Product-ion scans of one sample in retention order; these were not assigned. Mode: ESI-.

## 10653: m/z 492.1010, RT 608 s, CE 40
78.9578:13 140.0106:5 196.0374:10 214.0471:2 218.2270:2 295.2640:100 295.2925:2

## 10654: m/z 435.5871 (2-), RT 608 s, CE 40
78.9578:7 110.9839:6 167.0104:11 185.0209:2 267.2330:100 268.2361:12

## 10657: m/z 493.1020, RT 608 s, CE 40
78.9578:27 140.0107:8 152.9947:2 196.0372:14 214.0479:3 295.2640:100 296.2673:73

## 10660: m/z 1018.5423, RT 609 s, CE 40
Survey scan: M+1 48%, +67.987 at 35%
78.9577:30 110.9841:5 140.0107:6 167.0103:11 196.0376:10 267.2324:83 268.2362:7 295.2638:100 296.2684:4 435.2519:35 492.3088:69 503.2375:14 560.2991:10 950.5500:17

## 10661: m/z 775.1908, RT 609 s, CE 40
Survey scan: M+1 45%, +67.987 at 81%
55.0198:5 78.9578:7 110.9843:10 112.9843:51 167.0109:11 204.9497:5 217.8529:5 248.9608:6 267.2327:100 284.6886:5 435.2517:28 496.4437:6 503.2382:42 532.9926:6

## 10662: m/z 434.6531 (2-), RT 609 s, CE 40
78.9578:8 110.9840:7 167.0104:11 185.0213:2 267.2329:100

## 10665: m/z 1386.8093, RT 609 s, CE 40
110.9838:8 167.0104:10 196.0360:8 267.2327:100 295.2636:85 323.7443:5 435.2504:33 492.3067:45 704.6523:6 893.5005:19 912.7842:5 950.5529:55

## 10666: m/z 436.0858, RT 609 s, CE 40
78.9577:12 110.9839:8 167.0104:12 185.0210:3 267.2330:100 268.2362:49

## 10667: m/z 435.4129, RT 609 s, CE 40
78.9578:12 110.9840:8 167.0105:9 168.0140:2 267.2328:27 268.2364:100 269.2392:3

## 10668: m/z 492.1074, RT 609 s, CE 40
78.9578:14 140.0107:5 196.0374:9 214.0478:2 295.2639:100

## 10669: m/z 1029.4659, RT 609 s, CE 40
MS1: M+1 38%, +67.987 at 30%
78.9578:13 110.9842:8 112.9844:3 167.0104:11 185.0206:3 267.2326:100 268.2359:5 435.2511:44 436.2573:2 503.2388:27 893.4850:7

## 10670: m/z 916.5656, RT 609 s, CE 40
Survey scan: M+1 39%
78.9577:54 140.0106:14 196.0369:23 255.2333:51 267.2337:61 268.2375:11 283.2636:98 295.2632:92 423.2520:23 435.2520:37 480.3073:97 492.3084:100 612.4019:10 694.3122:17

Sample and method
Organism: Edwardsiella tarda
Mass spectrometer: Agilent 6470A
Time: 5 h
Strain: ATCC 15947
Material: Bacterial cells
Treatment: control (no arginine)
Medium: M9 minimal medium
Sample: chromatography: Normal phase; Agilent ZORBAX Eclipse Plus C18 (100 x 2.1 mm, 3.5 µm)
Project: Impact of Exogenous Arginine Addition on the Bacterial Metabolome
